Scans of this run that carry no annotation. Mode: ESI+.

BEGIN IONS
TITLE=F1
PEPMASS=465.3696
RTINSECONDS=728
104.991 7
112.090 6
138.092 6
151.075 14
172.077 9
179.049 8
201.112 7
216.135 12
238.261 6
285.256 10
376.224 7
396.165 8
422.249 7
426.329 7
427.348 8
463.294 14
463.357 31
465.371 100
END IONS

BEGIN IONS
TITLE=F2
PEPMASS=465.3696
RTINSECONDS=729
89.058 5
112.083 5
135.118 6
138.062 5
139.072 5
174.098 4
192.178 5
201.119 10
243.166 6
351.668 5
366.292 5
404.334 5
419.255 5
425.368 5
427.345 9
463.351 17
463.381 14
465.368 100
END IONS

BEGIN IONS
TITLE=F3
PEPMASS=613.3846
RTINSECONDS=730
115.088 7
229.088 2
237.230 3
351.300 4
352.285 4
357.314 2
369.310 6
370.307 2
387.329 2
433.247 2
434.247 2
571.376 8
572.386 4
593.526 2
611.419 3
611.469 3
611.534 57
613.385 100
END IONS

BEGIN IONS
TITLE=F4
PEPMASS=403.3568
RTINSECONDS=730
123.044 100
124.045 8
133.065 8
147.012 7
188.992 6
263.200 6
264.072 7
277.216 11
297.118 8
305.252 7
314.195 7
316.200 6
343.119 8
349.185 5
400.779 6
401.337 18
401.402 5
403.362 88
END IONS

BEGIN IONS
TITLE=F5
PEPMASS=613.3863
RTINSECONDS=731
115.087 12
143.119 2
145.094 2
204.105 3
227.040 2
333.289 4
351.302 9
352.292 4
369.315 4
382.264 2
433.244 2
571.369 6
572.372 4
610.451 2
610.573 3
611.434 6
611.536 74
613.387 100
END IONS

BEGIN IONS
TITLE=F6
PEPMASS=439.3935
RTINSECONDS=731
95.086 31
97.099 18
107.088 23
133.101 35
135.118 21
136.124 30
137.129 30
147.114 39
149.132 19
189.164 30
201.163 19
215.188 23
217.194 25
219.211 30
231.211 33
382.334 23
421.380 31
439.397 100
END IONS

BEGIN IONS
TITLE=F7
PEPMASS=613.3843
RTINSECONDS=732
105.068 5
115.087 29
116.071 5
159.114 5
163.073 7
257.073 6
333.292 10
351.292 12
352.291 6
369.311 15
395.302 5
418.243 5
571.366 10
595.472 5
609.654 6
610.411 8
611.535 83
613.388 100
END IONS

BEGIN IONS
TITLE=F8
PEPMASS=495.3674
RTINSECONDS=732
81.074 13
125.059 39
153.052 26
155.012 9
156.072 10
163.083 10
176.111 12
188.108 12
202.132 11
216.139 38
218.123 10
229.049 12
234.143 13
309.203 10
419.352 32
425.286 14
465.167 10
495.366 100
END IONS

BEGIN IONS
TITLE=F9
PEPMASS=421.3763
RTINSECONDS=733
93.067 49
97.103 52
133.103 51
137.130 39
146.101 36
147.114 43
149.019 39
149.132 88
152.152 45
161.143 43
165.090 100
185.134 36
189.164 72
205.126 98
205.194 41
351.313 67
373.721 39
419.345 48
END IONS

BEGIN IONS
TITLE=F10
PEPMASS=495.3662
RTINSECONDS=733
97.028 11
111.114 9
125.064 16
153.057 18
154.092 11
169.050 38
216.140 35
221.123 10
234.146 18
248.977 10
267.163 9
308.217 9
392.311 9
419.356 20
492.428 13
493.324 12
493.388 13
495.366 100
END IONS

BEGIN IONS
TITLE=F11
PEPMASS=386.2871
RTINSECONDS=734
106.064 100
107.070 17
132.084 13
144.101 6
211.016 6
239.237 9
298.095 9
325.220 11
383.818 7
END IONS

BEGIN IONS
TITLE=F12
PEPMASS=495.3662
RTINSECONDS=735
125.058 39
139.078 16
153.054 20
157.047 30
158.050 13
169.049 73
181.165 14
188.106 17
201.114 100
202.121 28
216.140 93
217.143 29
322.178 21
416.139 14
419.351 20
474.056 13
493.334 15
495.366 93
END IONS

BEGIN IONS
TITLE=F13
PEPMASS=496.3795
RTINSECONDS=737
83.083 8
125.058 12
157.050 4
169.050 9
172.074 6
186.093 6
187.097 3
201.116 41
202.121 3
216.139 100
217.142 16
234.148 4
237.181 4
364.332 3
408.257 5
419.342 5
494.356 14
494.570 5
END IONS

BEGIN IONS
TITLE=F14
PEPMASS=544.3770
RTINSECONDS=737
164.075 5
187.101 7
188.107 30
216.137 74
217.120 9
217.141 6
218.125 10
220.156 5
223.153 4
234.150 36
235.148 11
302.202 5
473.972 5
541.425 5
541.559 5
542.344 5
542.411 5
544.377 100
END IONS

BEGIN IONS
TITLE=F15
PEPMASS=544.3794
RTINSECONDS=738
119.051 7
131.089 6
188.105 28
216.140 100
217.126 9
218.115 11
230.156 6
234.108 7
234.150 54
235.151 9
236.167 6
527.491 8
528.353 7
530.490 7
541.443 9
542.454 10
542.538 8
544.381 73
END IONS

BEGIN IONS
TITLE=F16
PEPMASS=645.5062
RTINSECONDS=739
79.067 4
97.105 4
179.154 4
347.256 5
348.264 7
365.269 7
407.236 6
509.457 5
561.337 5
617.366 5
624.450 7
625.507 5
626.467 5
642.439 15
642.483 18
643.490 62
643.743 7
645.501 100
END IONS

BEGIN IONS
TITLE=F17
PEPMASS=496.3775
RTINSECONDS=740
85.029 3
97.101 4
169.054 10
173.086 6
186.093 4
188.106 10
190.086 3
201.114 31
202.125 6
216.139 100
217.142 14
218.147 4
279.234 3
473.961 4
481.335 3
494.379 5
494.567 7
496.375 16
END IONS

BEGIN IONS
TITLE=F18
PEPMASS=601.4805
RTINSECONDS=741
81.068 4
136.113 5
148.039 4
149.095 4
247.830 5
263.201 4
291.121 4
305.241 4
319.225 10
323.266 6
337.175 6
348.169 6
390.356 4
407.359 4
530.396 5
598.433 7
599.464 83
601.478 100
END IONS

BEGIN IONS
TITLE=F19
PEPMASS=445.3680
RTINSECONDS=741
121.100 28
123.039 25
139.072 25
151.079 38
163.080 25
163.148 28
170.109 22
179.066 24
189.090 29
194.092 22
201.134 22
234.148 48
324.983 23
427.346 30
443.272 33
443.308 35
443.361 30
445.363 100
END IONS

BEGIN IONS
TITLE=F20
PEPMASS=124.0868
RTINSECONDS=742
123.092 18
124.038 4
124.087 100
END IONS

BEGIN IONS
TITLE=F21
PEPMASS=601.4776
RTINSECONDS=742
108.083 5
204.133 5
219.214 4
247.884 4
256.146 5
279.232 7
292.144 5
319.228 10
323.255 4
328.269 5
385.178 4
429.378 6
498.791 4
597.876 4
598.466 8
599.373 11
599.462 82
601.482 100
END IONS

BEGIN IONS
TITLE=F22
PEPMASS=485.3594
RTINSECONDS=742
105.068 7
133.106 8
180.100 6
201.088 5
212.229 5
219.065 6
243.108 5
320.179 7
357.166 5
425.332 17
441.305 6
441.759 5
464.382 5
466.469 5
482.367 10
483.226 6
483.349 5
485.358 100
END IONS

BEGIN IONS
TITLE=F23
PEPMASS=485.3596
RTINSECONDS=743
138.092 10
264.044 8
270.232 7
309.350 11
347.030 9
415.323 7
427.345 7
467.345 9
470.354 9
482.391 15
482.427 11
483.279 12
483.313 8
483.345 16
483.392 13
483.432 10
483.794 9
485.364 100
END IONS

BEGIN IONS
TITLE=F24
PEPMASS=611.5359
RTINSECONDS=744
108.090 13
115.086 47
121.100 29
170.885 13
215.169 13
259.168 16
271.100 16
357.653 13
517.440 15
593.484 13
608.483 14
608.546 14
608.656 15
609.334 15
609.355 19
609.406 24
609.508 18
611.531 100
END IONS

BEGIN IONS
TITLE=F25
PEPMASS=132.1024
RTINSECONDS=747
86.096 100
117.881 5
121.977 13
132.100 69
END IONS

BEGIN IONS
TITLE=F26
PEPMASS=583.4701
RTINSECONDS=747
81.071 3
84.081 3
97.068 4
157.091 3
178.059 3
263.237 3
277.213 3
281.241 4
302.224 3
320.230 3
423.354 4
484.366 4
497.283 3
501.912 3
563.543 3
580.489 3
581.450 18
583.468 100
END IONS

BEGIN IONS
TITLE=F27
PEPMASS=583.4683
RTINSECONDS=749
80.942 3
143.035 4
168.110 3
203.144 5
235.096 3
284.204 3
326.214 5
363.197 3
393.215 3
417.388 3
443.323 5
444.350 6
519.305 4
580.456 4
581.371 3
581.422 9
581.472 6
583.472 100
END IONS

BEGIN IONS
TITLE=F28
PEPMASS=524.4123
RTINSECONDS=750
89.058 8
146.057 9
159.120 9
172.115 8
201.111 9
218.157 9
231.163 9
261.067 9
261.236 9
300.232 19
326.239 10
356.223 13
400.289 27
402.288 9
485.348 12
508.375 14
508.483 10
524.407 100
END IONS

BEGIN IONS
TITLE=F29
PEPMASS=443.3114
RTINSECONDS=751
95.081 4
104.993 8
109.099 6
111.114 5
135.071 5
135.118 6
151.155 4
171.118 4
175.034 5
188.106 4
219.117 6
221.110 4
223.135 4
305.213 4
383.285 7
441.294 7
441.329 28
443.313 100
END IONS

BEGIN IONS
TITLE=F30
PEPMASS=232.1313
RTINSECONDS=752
176.080 6
176.108 15
177.128 4
189.078 6
190.908 6
202.087 7
204.100 49
205.107 6
215.131 6
218.119 6
232.134 100
END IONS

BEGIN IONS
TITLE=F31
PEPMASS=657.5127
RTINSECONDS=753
159.119 10
191.135 5
204.102 6
232.136 6
235.123 5
235.157 6
302.206 5
348.173 5
349.260 6
575.391 5
623.401 6
636.510 8
654.353 5
654.463 5
655.427 5
655.484 9
655.577 6
657.516 100
END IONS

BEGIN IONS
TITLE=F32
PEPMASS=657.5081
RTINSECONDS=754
151.081 5
204.103 7
234.153 5
236.127 6
252.188 5
292.180 5
313.275 5
367.971 5
377.262 4
450.344 5
503.950 5
559.439 5
654.454 9
654.543 5
654.612 6
655.436 11
655.496 20
657.512 100
END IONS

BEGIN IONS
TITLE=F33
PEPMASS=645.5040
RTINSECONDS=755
137.130 1
218.165 1
232.135 1
281.242 1
301.276 1
337.233 2
339.212 1
365.272 1
391.310 1
626.448 1
628.476 1
641.479 1
642.385 1
642.473 4
643.424 3
643.488 18
643.754 1
645.508 100
END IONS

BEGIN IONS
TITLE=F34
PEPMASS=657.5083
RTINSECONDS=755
121.102 4
162.090 4
187.066 5
204.089 5
221.112 5
235.126 7
235.162 6
302.215 6
318.229 4
444.323 5
448.410 4
601.438 5
613.422 5
654.433 8
654.506 6
655.444 7
655.510 21
657.512 100
END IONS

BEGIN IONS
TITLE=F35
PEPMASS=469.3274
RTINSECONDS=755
104.992 20
165.093 8
176.112 6
178.113 8
212.078 7
216.140 15
216.924 6
268.165 6
354.816 7
387.361 7
409.314 12
412.316 6
437.759 14
443.659 13
466.337 7
466.535 9
467.370 7
469.325 100
END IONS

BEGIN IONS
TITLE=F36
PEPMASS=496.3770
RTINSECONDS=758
131.085 8
137.104 11
160.119 9
174.088 11
188.107 36
189.088 17
189.105 12
189.128 8
216.139 64
217.129 8
234.150 23
238.097 10
318.806 9
453.335 21
467.381 8
494.322 8
494.562 18
496.377 100
END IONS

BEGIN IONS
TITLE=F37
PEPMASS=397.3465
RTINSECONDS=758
109.064 8
119.076 8
125.132 6
135.100 7
147.078 6
158.964 6
173.105 8
193.190 8
228.882 7
231.213 6
253.192 11
269.184 7
281.224 8
313.250 8
352.797 10
376.248 7
395.349 17
397.349 100
END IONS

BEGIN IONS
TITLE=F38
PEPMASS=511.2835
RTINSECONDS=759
142.938 100
144.929 11
145.088 6
160.946 12
181.122 7
185.092 7
211.216 12
230.156 16
235.104 9
305.252 8
354.321 7
443.310 14
455.828 6
463.339 6
508.552 6
509.333 6
509.548 7
511.280 20
END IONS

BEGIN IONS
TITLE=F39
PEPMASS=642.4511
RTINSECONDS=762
121.100 11
147.117 14
204.102 68
216.141 11
232.132 100
233.135 17
350.189 12
351.184 12
359.214 19
361.229 16
363.254 18
624.444 44
625.448 13
626.428 27
639.453 32
640.445 18
640.534 13
642.450 70
END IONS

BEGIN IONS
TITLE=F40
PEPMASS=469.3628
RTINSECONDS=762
104.991 4
161.091 3
172.077 5
173.079 4
186.097 3
187.096 3
188.104 6
201.113 35
202.119 5
216.137 81
217.137 4
367.670 3
367.806 4
466.375 4
466.437 3
466.525 4
467.539 4
469.365 100
END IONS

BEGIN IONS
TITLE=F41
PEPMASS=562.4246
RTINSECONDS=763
293.111 6
294.114 12
295.122 4
308.128 18
309.135 7
322.121 3
336.156 3
350.175 4
392.227 7
400.288 4
406.239 5
434.269 6
462.299 6
546.395 8
547.398 5
559.491 3
559.513 3
562.425 100
END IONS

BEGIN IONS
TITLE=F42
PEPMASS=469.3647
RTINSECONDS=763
109.101 3
135.041 4
172.075 13
186.090 9
188.113 4
190.123 3
201.115 60
202.118 5
216.064 4
216.137 100
217.142 14
246.235 4
273.142 3
417.173 4
467.361 3
467.527 3
467.559 5
469.368 54
END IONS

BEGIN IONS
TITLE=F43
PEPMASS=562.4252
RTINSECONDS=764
279.121 4
292.136 4
294.111 18
295.122 4
308.128 14
309.130 6
350.180 5
364.192 5
378.204 7
392.223 8
393.218 3
406.235 5
420.259 7
434.271 6
504.347 5
546.396 5
547.400 5
562.426 100
END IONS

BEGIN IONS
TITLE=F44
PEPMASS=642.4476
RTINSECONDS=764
199.093 17
202.125 15
204.102 38
205.103 29
232.089 15
232.134 100
269.165 16
351.176 29
363.253 18
365.264 20
624.445 50
625.448 18
626.291 22
626.420 31
627.437 20
639.466 26
640.450 27
640.510 17
END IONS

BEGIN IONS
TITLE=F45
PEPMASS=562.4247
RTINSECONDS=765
293.107 3
294.112 7
295.124 4
296.124 3
308.129 13
309.132 3
322.145 4
350.174 3
351.186 2
378.206 7
392.223 3
406.232 3
420.261 3
462.295 2
546.389 3
559.508 3
560.133 2
562.425 100
END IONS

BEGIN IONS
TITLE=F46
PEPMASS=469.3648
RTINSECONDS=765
135.087 6
144.082 7
145.094 8
172.078 23
173.081 15
186.087 6
187.156 7
188.109 13
190.124 7
201.115 41
203.186 7
216.138 100
217.140 8
340.202 7
353.801 7
426.291 7
467.351 19
469.365 83
END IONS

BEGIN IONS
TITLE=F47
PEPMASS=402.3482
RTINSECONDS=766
85.102 4
102.958 3
111.042 4
112.024 3
123.048 4
135.075 3
136.052 6
137.061 16
138.066 15
139.069 5
150.067 3
177.092 32
178.096 5
245.087 3
276.210 3
359.195 3
400.307 2
402.350 100
END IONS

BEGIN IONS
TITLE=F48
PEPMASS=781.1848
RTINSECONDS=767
184.073 9
225.045 4
268.913 3
278.978 3
355.072 7
356.075 5
361.022 3
369.257 3
372.104 3
479.359 3
758.109 3
777.519 3
777.887 3
778.496 4
778.549 5
778.592 6
779.532 8
781.187 100
END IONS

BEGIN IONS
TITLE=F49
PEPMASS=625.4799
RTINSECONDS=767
163.150 5
216.134 4
318.213 4
347.258 3
390.225 4
499.415 4
570.487 4
584.400 4
609.482 3
611.499 3
621.505 5
622.453 7
622.503 15
623.404 3
623.462 16
623.493 14
623.545 9
625.479 100
END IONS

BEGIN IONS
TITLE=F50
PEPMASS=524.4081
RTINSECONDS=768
123.120 5
137.130 6
202.135 5
231.024 5
236.984 5
254.149 5
261.224 5
268.299 5
282.191 5
282.206 6
300.232 7
309.061 5
337.921 5
394.266 5
481.343 10
521.391 7
521.482 5
524.411 100
END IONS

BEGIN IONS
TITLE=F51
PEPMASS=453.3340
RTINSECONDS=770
104.993 1
119.085 1
155.090 2
186.971 1
187.037 29
188.038 3
214.045 1
226.125 1
238.099 2
262.134 1
263.133 1
435.414 1
450.318 2
450.353 1
450.408 1
451.348 2
451.407 3
453.333 100
END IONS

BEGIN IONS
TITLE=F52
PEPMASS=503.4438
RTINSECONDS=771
165.101 4
211.076 4
216.138 11
220.164 4
296.105 3
303.248 4
325.288 4
363.320 7
432.409 5
457.364 14
459.368 4
500.375 5
500.412 5
501.335 10
501.377 5
501.430 3
501.516 3
503.441 100
END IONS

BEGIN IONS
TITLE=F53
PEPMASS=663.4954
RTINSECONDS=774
123.095 3
173.127 4
334.233 5
348.261 5
387.251 6
523.481 10
524.464 4
576.452 8
577.503 5
645.477 6
648.471 5
659.501 6
659.561 4
660.463 10
660.522 8
661.482 12
661.527 9
663.491 100
END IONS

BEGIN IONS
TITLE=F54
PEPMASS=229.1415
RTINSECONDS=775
119.975 8
141.984 7
145.065 11
147.116 5
158.096 12
159.118 8
161.081 7
168.081 8
182.986 11
185.989 10
189.079 4
204.929 12
217.113 10
229.142 100
END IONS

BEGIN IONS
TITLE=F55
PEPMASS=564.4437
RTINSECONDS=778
137.060 3
151.105 3
189.118 7
202.122 4
214.082 4
214.121 4
223.097 3
230.157 4
251.243 3
310.330 3
392.230 5
520.380 10
521.381 6
548.409 26
549.411 11
562.437 15
562.544 3
564.438 100
END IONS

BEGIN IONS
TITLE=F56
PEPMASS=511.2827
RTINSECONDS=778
81.067 10
142.939 100
188.105 9
200.110 9
230.154 12
252.263 12
255.231 12
264.271 49
282.274 15
379.812 14
395.262 11
453.198 13
492.484 22
493.482 14
495.402 10
508.383 12
508.427 14
511.277 23
END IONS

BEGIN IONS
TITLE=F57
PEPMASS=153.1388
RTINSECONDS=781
127.089 7
153.139 100
END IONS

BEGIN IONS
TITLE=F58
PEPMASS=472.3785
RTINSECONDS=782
97.065 7
172.080 9
188.106 25
189.110 11
216.141 100
217.123 16
218.120 8
234.148 93
235.155 16
243.046 7
263.139 9
341.657 10
411.350 13
434.402 9
469.351 10
470.317 8
470.470 14
472.383 83
END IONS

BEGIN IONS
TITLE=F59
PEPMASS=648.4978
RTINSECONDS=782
202.125 17
336.158 36
349.168 62
350.174 23
351.183 10
352.192 10
362.173 16
364.191 29
365.192 11
404.224 15
614.461 8
615.464 51
616.462 20
630.490 86
631.486 42
645.498 24
646.519 16
648.496 100
END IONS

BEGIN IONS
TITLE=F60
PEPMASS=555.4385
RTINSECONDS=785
109.101 3
142.938 15
270.290 3
276.135 13
277.130 4
282.278 3
284.293 6
452.361 7
453.369 3
512.308 2
520.518 2
536.501 7
538.524 7
539.519 2
552.362 2
552.498 2
553.446 2
555.438 100
END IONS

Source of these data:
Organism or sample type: Mus musculus
Mass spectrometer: maXis
Preparation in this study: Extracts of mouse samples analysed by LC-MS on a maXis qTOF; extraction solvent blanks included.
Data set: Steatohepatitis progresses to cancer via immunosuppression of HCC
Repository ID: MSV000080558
